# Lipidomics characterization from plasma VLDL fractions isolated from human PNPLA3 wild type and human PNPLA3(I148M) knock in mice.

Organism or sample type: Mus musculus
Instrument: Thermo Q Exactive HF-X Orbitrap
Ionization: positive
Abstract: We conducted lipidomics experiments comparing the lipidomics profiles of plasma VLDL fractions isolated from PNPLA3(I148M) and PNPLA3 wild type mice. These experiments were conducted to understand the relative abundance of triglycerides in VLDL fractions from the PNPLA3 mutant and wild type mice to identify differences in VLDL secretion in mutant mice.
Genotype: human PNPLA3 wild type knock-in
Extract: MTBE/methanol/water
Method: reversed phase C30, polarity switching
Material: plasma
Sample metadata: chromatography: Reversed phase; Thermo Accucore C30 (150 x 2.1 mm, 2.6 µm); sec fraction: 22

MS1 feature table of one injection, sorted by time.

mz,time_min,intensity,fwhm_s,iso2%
740.7018,23.31,1.9e5,33,-
407.3346,23.31,1.9e5,23,-
771.6728,23.31,1.8e5,6,-
255.1449,23.31,1.7e5,31,-
210.0850,23.31,1.7e5,37,-
293.1720,23.31,1.7e5,23,-
1012.0153,23.33,2.4e5,67,-
1182.1842,23.33,2.2e5,43,-
775.6952,23.33,1.7e5,18,-
301.1262,23.33,1.7e5,25,-
329.1568,23.33,1.7e5,11,-
1084.0749,23.33,1.6e5,7,-
360.3234,23.33,1.4e5,6,-
249.1562,23.34,1.9e5,40,-
309.2033,23.34,1.8e5,6,-
278.1600,23.34,1.7e5,20,-
469.3932,23.34,1.7e5,32,-
310.1122,23.34,1.5e5,8,-
913.9382,23.34,1.5e5,10,-
365.1546,23.34,1.2e5,13,-
297.1670,23.36,1.8e5,29,-
577.5690,23.36,1.8e5,42,-
365.2291,23.36,1.2e5,8,-
922.8796,23.37,2.6e5,5,-
1077.1611,23.37,2.5e5,90,-
248.1868,23.37,2.4e5,91,-
425.2871,23.37,1.9e5,8,-
765.7199,23.39,2.8e5,143,-
267.1567,23.39,1.7e5,32,-
340.3322,23.39,1.7e5,42,-
356.2854,23.39,1.7e5,11,-
240.1452,23.39,1.7e5,19,-
440.3138,23.39,1.5e5,8,-
287.1465,23.40,2.5e5,149,-
221.1758,23.40,1.9e5,44,-
323.1825,23.41,2.0e5,36,-
210.0984,23.41,1.9e5,36,-
266.1727,23.43,3.5e5,146,-
332.1488,23.43,1.7e5,7,-
384.3471,23.43,1.7e5,35,-
343.2455,23.43,1.5e5,23,-
286.1339,23.43,1.4e5,13,-
344.1761,23.44,3.7e5,149,-
365.1921,23.44,1.8e5,8,-
750.7525,23.44,1.8e5,13,-
577.5125,23.44,1.7e5,10,-
212.1757,23.44,1.7e5,15,-
1007.0455,23.46,2.1e5,12,-
1040.0463,23.46,2.1e5,145,-
261.0658,23.46,1.5e5,10,-
962.9112,23.47,3.0e5,10,-
906.8852,23.47,2.2e5,8,-
231.1200,23.47,2.1e5,20,-
815.7165,23.47,1.9e5,7,-
263.1865,23.47,1.8e5,23,-
834.8454,23.47,1.8e5,9,-
524.3676,23.47,1.7e5,13,-
267.1436,23.47,1.4e5,7,-
969.8887,23.49,1.6e5,8,-
360.3234,23.49,1.5e5,5,-
385.2924,23.49,1.5e5,11,-
393.2975,23.50,1.5e5,12,-
241.2021,23.52,2.1e5,23,-
421.3644,23.52,1.5e5,10,-
252.9093,23.53,1.8e5,7,-
880.9417,23.53,1.4e5,5,-
549.4811,23.55,2.4e5,13,-
757.6928,23.55,2.1e5,34,-
719.6500,23.55,2.1e5,40,-
1071.9393,23.55,2.1e5,23,-
647.6277,23.55,1.7e5,8,-
222.1348,23.55,1.7e5,12,-
217.1197,23.55,1.7e5,21,-
320.1464,23.55,1.4e5,12,-
253.1406,23.56,5.0e5,269,-
339.1388,23.56,4.8e5,213,-
859.7615,23.56,2.5e5,63,-
207.1492,23.56,1.8e5,20,-
271.1764,23.56,1.8e5,20,-
249.1328,23.56,1.6e5,21,-
252.1811,23.56,1.4e5,8,-
420.3319,23.56,1.3e5,14,-
413.2660,23.58,4.0e5,147,-
769.6925,23.58,2.6e5,119,-
1068.0772,23.58,1.9e5,34,-
593.5687,23.58,1.8e5,16,-
309.1535,23.58,1.8e5,4,-
496.3848,23.58,1.8e5,12,-
1014.9988,23.58,1.7e5,11,-
255.1449,23.58,1.7e5,27,-
806.8152,23.58,1.6e5,10,-
571.4612,23.58,1.6e5,7,-
335.2188,23.58,1.3e5,8,-
302.2335,23.59,1.8e5,5,-
212.1395,23.59,1.6e5,13,-
365.1921,23.59,1.6e5,10,-
372.2802,23.59,1.5e5,5,-
213.1709,23.59,1.5e5,9,-
475.3933,23.61,1.7e5,12,-
272.1855,23.61,1.7e5,5,-
310.1121,23.61,1.5e5,7,-
494.4771,23.62,1.8e5,13,-
1183.1865,23.62,1.8e5,13,-
356.2853,23.62,1.7e5,10,-
229.1047,23.62,1.6e5,8,-
209.1648,23.62,1.4e5,16,-
335.9782,23.62,1.4e5,5,-
522.5088,23.64,1.9e5,13,-
331.2091,23.64,1.6e5,21,-
258.1560,23.65,2.0e5,40,-
649.6321,23.65,1.8e5,4,-
1056.0432,23.65,1.7e5,11,-
880.9427,23.65,1.5e5,13,-
1127.1237,23.67,3.3e5,67,-
936.8953,23.67,2.5e5,7,-
353.2294,23.67,1.4e5,7,-
556.4424,23.68,2.5e5,152,-
279.1574,23.68,1.4e5,22,-
775.6955,23.68,1.4e5,6,-
279.1062,23.70,4.0e5,240,-
283.0802,23.70,3.5e5,220,-
212.1758,23.70,2.2e5,7,-
211.0964,23.70,2.1e5,26,-
294.9388,23.70,2.0e5,40,-
220.1056,23.70,1.5e5,30,-
922.9080,23.71,2.6e5,9,-
669.6280,23.71,2.0e5,12,-
304.1210,23.71,1.8e5,39,-
535.5025,23.73,2.4e5,83,-
210.0850,23.73,1.9e5,37,-
1078.1653,23.73,1.9e5,15,-
204.1594,23.73,1.9e5,50,-
329.2446,23.73,1.5e5,9,-
357.1517,23.73,1.5e5,10,-
367.1709,23.73,1.4e5,8,-
323.1823,23.73,1.3e5,6,-
425.2869,23.74,1.6e5,19,-
228.1456,23.74,1.5e5,10,-
307.1877,23.74,1.3e5,8,-
750.7526,23.75,2.0e5,11,-
1085.0775,23.75,1.8e5,9,-
270.1558,23.75,1.4e5,10,-
518.2599,23.77,2.2e5,112,-
294.1548,23.77,1.9e5,37,-
1128.1247,23.77,1.6e5,19,-
311.2557,23.79,2.2e5,87,-
453.3254,23.79,2.0e5,15,-
329.1570,23.79,1.8e5,51,-
739.7040,23.79,1.8e5,21,-
354.2850,23.79,1.6e5,18,-
277.2019,23.79,1.5e5,21,-
240.1531,23.79,1.4e5,16,-
202.1437,23.80,2.8e5,146,-
475.3935,23.80,1.9e5,12,-
735.6377,23.80,1.5e5,9,-
785.6887,23.81,3.7e5,148,-
787.6883,23.81,2.6e5,47,-
785.8217,23.81,1.9e5,4,-
1037.0907,23.81,1.8e5,20,-
983.9814,23.81,1.8e5,11,-
610.5957,23.81,1.6e5,11,-
1097.1139,23.81,1.6e5,6,-
214.1801,23.81,1.6e5,10,-
335.2188,23.81,1.5e5,6,-
806.8151,23.81,1.5e5,6,-
335.9780,23.81,1.4e5,6,-
281.1220,23.84,3.8e5,242,-
343.2240,23.84,1.9e5,111,-
469.3933,23.84,1.7e5,27,-
279.1579,23.84,1.7e5,9,-
332.1489,23.84,1.6e5,16,-
271.1763,23.86,1.7e5,18,-
272.1548,23.87,3.3e5,148,-
1014.9981,23.87,2.1e5,10,-
224.9334,23.87,1.9e5,47,-
263.1864,23.87,1.4e5,14,-
766.7177,23.89,2.7e5,135,-
1183.1859,23.89,2.2e5,7,-
356.2852,23.89,1.9e5,13,-
432.2805,23.89,1.8e5,24,-
554.5330,23.89,1.8e5,9,-
341.1933,23.89,1.6e5,20,-
222.1713,23.89,1.5e5,10,-
207.1492,23.89,1.2e5,5,-
309.2033,23.90,2.0e5,59,-
408.3322,23.90,2.0e5,19,-
204.1240,23.90,1.8e5,12,-
311.1827,23.90,1.8e5,43,-
278.2689,23.90,1.7e5,20,-
277.2020,23.90,1.6e5,10,-
360.3236,23.90,1.6e5,15,-
757.7911,23.90,1.6e5,3,-
649.6310,23.90,1.5e5,6,-
337.1044,23.92,3.4e5,148,-
297.1670,23.92,2.0e5,55,-
243.1565,23.92,1.9e5,30,-
212.1587,23.92,1.8e5,33,-
261.0657,23.92,1.7e5,7,-
381.3403,23.92,1.7e5,9,-
209.1648,23.92,1.4e5,11,-
421.3645,23.92,1.4e5,7,-
617.6343,23.92,1.3e5,9,-
778.7839,23.93,1.6e5,25,-
894.8852,23.95,5.5e5,10,-
308.2431,23.96,2.2e5,118,-
321.2643,23.96,1.6e5,6,-
406.2929,23.97,2.3e5,140,-
990.8660,23.97,2.0e5,29,-
212.1758,23.97,2.0e5,14,-
293.1967,23.97,1.7e5,8,-
407.3348,23.97,1.6e5,10,-
310.1121,23.97,1.5e5,9,-
791.6895,23.99,2.0e5,59,-
998.0295,23.99,1.8e5,17,-
263.1866,23.99,1.8e5,5,-
293.2086,23.99,1.7e5,10,-
577.5129,23.99,1.7e5,15,-
249.1328,23.99,1.7e5,8,-
714.6586,23.99,1.4e5,8,-
740.5782,24.00,2.1e5,59,-
420.3315,24.00,1.6e5,10,-
231.1200,24.02,1.9e5,10,-
947.9168,24.02,1.8e5,8,-
522.5087,24.02,1.7e5,6,-
729.7599,24.02,1.6e5,20,-
1044.0311,24.03,1.9e5,20,-
408.3321,24.03,1.9e5,37,-
365.1359,24.05,2.6e5,147,-
1096.1087,24.05,2.0e5,26,-
384.3473,24.05,1.7e5,14,-
309.1673,24.05,1.4e5,6,-
494.4774,24.05,1.3e5,5,-
343.2345,24.05,1.1e5,7,-
1072.0628,24.06,2.3e5,36,-
425.2870,24.06,2.1e5,79,-
327.1776,24.06,2.1e5,48,-
327.0080,24.06,2.0e5,79,-
1084.0739,24.06,1.8e5,9,-
335.2187,24.06,1.8e5,12,-
261.1962,24.06,1.5e5,8,-
269.0646,24.08,4.1e5,154,-
369.2976,24.08,2.4e5,86,-
240.1531,24.08,2.0e5,17,-
357.1518,24.08,1.6e5,6,-
1014.9982,24.08,1.5e5,8,-
262.0502,24.09,2.2e5,53,-
249.1560,24.09,1.8e5,26,-
267.1433,24.09,1.7e5,6,-
271.1764,24.09,1.7e5,22,-
677.6628,24.09,1.6e5,8,-
209.1648,24.09,1.3e5,5,-
294.1549,24.11,2.0e5,40,-
335.9782,24.11,1.9e5,17,-
735.6378,24.11,1.6e5,4,-
222.1713,24.11,1.4e5,7,-
813.8535,24.11,1.4e5,6,-
1182.1856,24.12,2.0e5,5,-
649.6318,24.12,1.9e5,15,-
313.1982,24.12,1.8e5,10,-
311.1828,24.12,1.6e5,11,-
215.1253,24.13,5.3e5,159,-
726.6112,24.13,3.0e5,135,-
248.1119,24.13,2.3e5,99,-
483.2719,24.13,2.2e5,133,-
243.1565,24.13,2.1e5,19,-
214.1802,24.13,1.9e5,23,-
339.1773,24.13,1.9e5,67,-
309.1534,24.13,1.9e5,23,-
757.7914,24.13,1.6e5,8,-
220.1058,24.13,1.6e5,15,-
862.8774,24.13,1.5e5,14,-
393.3323,24.15,4.0e5,85,-
668.6176,24.15,2.3e5,70,-
452.3582,24.15,2.0e5,34,-
969.9983,24.15,1.6e5,8,-
343.2456,24.15,1.6e5,18,-
1078.1657,24.15,1.4e5,12,-
1070.0566,24.16,5.0e5,185,-
248.1353,24.16,2.6e5,148,-
309.1304,24.16,2.0e5,27,-
1012.0150,24.16,1.8e5,38,-
212.1758,24.16,1.7e5,16,-
275.1468,24.16,1.5e5,8,-
770.6897,24.18,3.5e5,134,-
432.2806,24.18,2.0e5,4,-
757.6934,24.18,1.9e5,8,-
600.4688,24.18,1.8e5,7,-
561.5722,24.18,1.8e5,91,-
270.1560,24.18,1.6e5,10,-
224.1501,24.18,1.5e5,10,-
302.2336,24.18,1.5e5,10,-
517.2565,24.19,5.5e5,147,-
409.3120,24.19,3.8e5,146,-
717.6139,24.19,3.0e5,161,-
437.1933,24.19,2.6e5,144,-
744.6738,24.19,2.4e5,57,-
301.1262,24.19,2.3e5,91,-
240.1453,24.19,2.0e5,84,-
261.0658,24.19,1.9e5,19,-
207.1493,24.19,1.6e5,10,-
466.3760,24.19,1.5e5,9,-
369.3497,24.19,1.4e5,8,-
321.1665,24.19,1.2e5,12,-
267.1434,24.21,1.6e5,13,-
1099.0921,24.22,3.8e5,185,-
1069.0819,24.22,1.6e5,11,-
313.1166,24.24,2.5e5,219,-
621.6000,24.24,1.2e5,5,-
313.1981,24.25,2.0e5,39,-
549.4817,24.25,1.9e5,60,-
272.1855,24.25,1.6e5,12,-
210.0985,24.27,2.0e5,66,-
278.1600,24.27,1.8e5,37,-
589.6033,24.28,2.4e5,21,-
1100.0926,24.28,1.9e5,10,-
257.1359,24.28,1.7e5,11,-
453.3254,24.28,1.7e5,26,-
229.1047,24.28,1.7e5,14,-
948.9293,24.30,2.2e5,16,-
248.1241,24.30,2.2e5,62,-
571.4614,24.30,1.7e5,12,-
1078.1650,24.30,1.5e5,11,-
1126.1204,24.31,3.8e5,143,-
938.0099,24.31,3.7e5,204,-
1068.0778,24.31,2.1e5,68,-
385.2925,24.31,2.1e5,73,-
320.2558,24.31,1.9e5,14,-
214.0897,24.31,1.5e5,21,-
209.1649,24.31,1.5e5,6,-
245.1361,24.31,1.5e5,8,-
252.1811,24.32,1.7e5,15,-
686.4399,24.32,1.4e5,7,-
725.6880,24.34,2.6e5,143,-
430.3641,24.34,2.2e5,88,-
577.5692,24.35,2.1e5,38,-
220.1057,24.35,1.9e5,10,-
778.7838,24.35,1.7e5,8,-
216.1457,24.35,1.4e5,5,-
949.9348,24.35,1.3e5,11,-
227.1001,24.37,3.8e5,145,-
743.6776,24.37,2.2e5,95,-
281.1721,24.37,1.4e5,10,-
304.1210,24.40,1.8e5,16,-
251.1252,24.40,1.7e5,8,-
757.7914,24.40,1.7e5,10,-
230.1751,24.40,1.3e5,5,-
228.1457,24.41,1.7e5,6,-
311.2078,24.41,1.6e5,11,-
278.2689,24.43,1.5e5,9,-
203.1503,24.43,1.2e5,6,-
332.1487,24.44,1.9e5,4,-
551.2408,24.46,3.0e5,146,-
1071.9405,24.46,2.1e5,21,-
785.8228,24.46,1.9e5,13,-
384.3472,24.46,1.7e5,36,-
264.1811,24.46,1.5e5,10,-
376.3185,24.47,5.9e5,146,-
659.6038,24.47,2.4e5,144,-
319.2842,24.47,2.2e5,66,-
249.1562,24.47,2.0e5,12,-
475.3935,24.47,1.9e5,29,-
669.6283,24.47,1.9e5,24,-
668.6183,24.47,1.8e5,10,-
262.0503,24.47,1.6e5,18,-
341.2298,24.47,1.5e5,16,-
941.9674,24.47,1.5e5,22,-
295.1379,24.47,1.4e5,7,-
509.4748,24.48,2.4e5,101,-
283.1872,24.48,1.9e5,84,-
242.1861,24.48,1.7e5,5,-
1056.0419,24.48,1.7e5,10,-
293.2085,24.48,1.5e5,17,-
263.0814,24.50,1.9e5,92,-
261.0656,24.50,1.6e5,17,-
242.1246,24.50,1.6e5,10,-
243.1566,24.51,1.6e5,12,-
349.2344,24.51,1.4e5,5,-
1050.1340,24.53,3.2e5,80,-
390.2978,24.53,2.8e5,145,-
658.5105,24.53,2.4e5,86,-
874.7854,24.53,1.7e5,10,-
469.3930,24.53,1.6e5,20,-
369.2976,24.54,2.7e5,52,-
593.5686,24.54,2.3e5,52,-
744.6746,24.54,2.1e5,38,-
360.3236,24.54,1.7e5,48,-
329.1569,24.54,1.5e5,22,-
299.1096,24.56,4.7e5,139,-
217.1198,24.56,1.9e5,52,-
220.1057,24.56,1.9e5,5,-
444.3236,24.56,1.8e5,31,-
680.5787,24.57,3.7e5,134,-
235.1176,24.57,1.8e5,22,-
245.1361,24.57,1.6e5,13,-
340.3322,24.59,2.0e5,104,-
969.9978,24.59,1.6e5,8,-
605.6003,24.59,1.6e5,6,-
522.5085,24.59,1.6e5,12,-
990.8654,24.59,1.4e5,4,-
309.1303,24.60,2.1e5,44,-
